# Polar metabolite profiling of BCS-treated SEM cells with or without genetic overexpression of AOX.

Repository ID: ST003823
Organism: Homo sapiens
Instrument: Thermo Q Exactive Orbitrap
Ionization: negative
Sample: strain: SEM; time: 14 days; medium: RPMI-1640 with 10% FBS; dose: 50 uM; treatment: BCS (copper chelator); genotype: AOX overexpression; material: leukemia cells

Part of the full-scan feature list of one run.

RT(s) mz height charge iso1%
110 410.978 5.0e5 - -
110 123.999 4.7e5 - -
110 179.017 4.5e5 - -
110 210.040 4.0e5 - -
110 289.023 4.0e5 - -
110 745.560 3.7e5 - -
110 283.137 3.6e5 - -
110 485.990 3.4e5 - -
110 325.148 3.2e5 - -
110 168.984 2.8e5 - -
110 279.160 2.6e5 - -
110 229.986 2.6e5 - -
110 806.559 1.8e5 - -
110 251.096 1.5e5 - -
111 391.024 1.2e6 1 24
111 316.011 2.6e5 - -
111 227.201 1.1e6 - -
111 94.114 1.0e6 - -
111 259.984 9.5e5 - -
111 870.591 8.2e5 - -
111 105.751 6.7e5 - -
111 94.753 6.7e5 - -
111 336.012 6.1e5 - -
111 423.225 5.7e5 - -
111 844.575 5.5e5 - -
111 815.032 5.5e5 - -
111 225.010 4.0e5 - -
111 122.991 3.7e5 - -
111 228.205 3.1e5 - -
111 94.113 3.0e5 - -
111 269.212 2.9e5 - -
111 341.060 2.8e5 - -
111 106.995 2.5e5 - -
112 379.047 1.3e6 - -
112 426.992 8.0e5 - -
112 846.593 1.4e6 1 53
112 821.578 1.2e6 1 34
112 212.002 8.5e5 - -
112 818.559 7.7e5 - -
112 379.039 7.2e5 - -
